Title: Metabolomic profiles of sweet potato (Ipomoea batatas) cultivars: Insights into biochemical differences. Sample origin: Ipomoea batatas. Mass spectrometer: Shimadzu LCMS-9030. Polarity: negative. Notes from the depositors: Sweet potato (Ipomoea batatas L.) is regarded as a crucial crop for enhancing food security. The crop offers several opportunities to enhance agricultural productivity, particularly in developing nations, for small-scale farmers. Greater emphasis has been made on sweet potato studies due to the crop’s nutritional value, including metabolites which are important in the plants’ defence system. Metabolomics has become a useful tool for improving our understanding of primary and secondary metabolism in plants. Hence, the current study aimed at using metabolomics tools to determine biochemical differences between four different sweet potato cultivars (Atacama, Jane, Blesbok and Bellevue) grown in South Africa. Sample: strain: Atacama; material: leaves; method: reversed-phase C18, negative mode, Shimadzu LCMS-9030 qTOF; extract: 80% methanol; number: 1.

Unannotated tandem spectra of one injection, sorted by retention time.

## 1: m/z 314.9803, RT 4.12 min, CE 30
109.0287 6
121.0303 35
149.0228 6
149.9956 11
151.0029 8
164.0136 4
165.0190 100
226.0232 5
227.0355 9
228.0416 7
254.0246 5
271.0248 7
272.0301 8
300.0275 19

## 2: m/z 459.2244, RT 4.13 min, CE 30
113.0239 64
161.0471 83
371.2084 92
395.0109 100

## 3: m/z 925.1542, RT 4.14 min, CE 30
315.0497 9
329.0673 20
395.0090 16
409.0243 100

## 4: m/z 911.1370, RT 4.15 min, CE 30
313.0379 1
314.9501 1
314.9792 2
315.0193 1
315.0515 83
395.0088 100
395.4008 1

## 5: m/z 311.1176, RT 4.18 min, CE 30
113.0961 45
141.1270 27
171.1372 41
231.1614 42
249.1174 100

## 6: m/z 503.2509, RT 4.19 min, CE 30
395.0110 100

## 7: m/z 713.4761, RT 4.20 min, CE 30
162.7016 1
677.5043 8
713.4761 100

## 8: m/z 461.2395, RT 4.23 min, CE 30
422.3361 100

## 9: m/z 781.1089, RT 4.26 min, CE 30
314.0452 9
329.0667 89
409.0242 100

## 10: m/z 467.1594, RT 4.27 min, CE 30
113.0217 4
135.0435 4
192.0418 6
193.0510 16
241.0030 5
467.1595 100

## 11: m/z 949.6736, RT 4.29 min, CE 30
903.5100 1
903.6686 100
949.6749 14

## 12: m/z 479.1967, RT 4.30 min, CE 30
177.0410 10
256.9970 12
479.1964 100

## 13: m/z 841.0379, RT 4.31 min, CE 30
191.0590 8
311.0588 4
329.0670 68
409.0239 100
431.0064 27
485.1077 8

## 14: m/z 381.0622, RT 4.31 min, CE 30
121.0285 4
151.0038 10
248.0488 4
255.0318 7
256.0342 6
264.0437 66
277.0522 54
278.0586 32
278.0981 8
284.0349 5
301.0368 7
321.0412 100
381.0622 44

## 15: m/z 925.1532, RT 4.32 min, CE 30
314.0446 3
329.0669 26
409.0241 100
409.4673 2

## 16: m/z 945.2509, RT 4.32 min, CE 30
161.0230 3
329.0667 25
337.0937 4
366.7400 1
409.0242 100
529.1751 8

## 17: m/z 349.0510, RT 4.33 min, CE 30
174.0016 28
201.9952 16
202.0325 14
203.8458 3
216.0112 9
234.0230 100
247.0307 9
250.0559 15
262.0535 8

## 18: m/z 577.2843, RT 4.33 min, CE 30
101.0243 26
149.0444 61
161.0245 100
161.0443 18
162.0278 11
179.0359 27
191.0583 28
409.0297 17
531.2821 43

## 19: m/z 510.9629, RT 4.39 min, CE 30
133.0304 7
161.0238 38
313.0355 15
415.9838 13
431.0067 100

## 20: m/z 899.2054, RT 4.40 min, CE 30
173.0462 13
193.0498 34
339.0543 12
353.0887 18
495.0987 21
511.0900 26
543.1136 32
673.1215 100
705.1357 20

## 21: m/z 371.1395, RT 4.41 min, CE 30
371.1393 100

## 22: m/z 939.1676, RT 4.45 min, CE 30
343.0834 22
423.0395 100
424.0490 2

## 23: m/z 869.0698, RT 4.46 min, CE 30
343.0830 70
423.0400 100
445.0213 41
635.2283 4

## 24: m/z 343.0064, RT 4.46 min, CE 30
242.0227 15
257.0456 12
270.0141 18
270.7686 5
313.0349 100

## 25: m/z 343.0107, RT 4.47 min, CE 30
199.0077 5
242.0216 19
254.0224 7
257.0434 10
269.0462 20
270.0157 13
285.0442 14
298.0146 7
313.0359 100
328.0571 8

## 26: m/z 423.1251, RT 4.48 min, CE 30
242.0224 2
254.0224 1
257.0456 2
269.0456 2
270.0170 2
285.0404 5
298.0124 1
312.9675 3
313.0357 88
328.0593 100
343.0828 23

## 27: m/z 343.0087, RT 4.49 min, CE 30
145.0271 3
214.0237 7
242.0230 16
254.0206 16
257.0466 7
269.0462 13
270.0181 14
285.0411 25
298.0091 6
313.0352 100
313.3850 2
314.2183 3
328.0592 10

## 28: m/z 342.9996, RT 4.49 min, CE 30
124.8857 3
165.0202 7
241.0511 4
242.0237 15
254.0236 6
257.0446 11
269.0442 21
270.0167 17
285.0393 18
298.0096 8
313.0362 100
314.1910 4
328.0609 6

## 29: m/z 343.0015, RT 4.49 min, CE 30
135.0445 2
226.0258 8
242.0231 12
254.0226 6
257.0461 17
269.0464 10
270.0181 20
285.0409 15
313.0355 100
328.0617 7

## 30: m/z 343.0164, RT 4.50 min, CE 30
205.2272 3
241.0510 4
242.0234 15
254.0258 4
257.0474 7
269.0474 7
270.0174 16
285.0410 12
298.0117 7
313.0356 100
328.0604 7
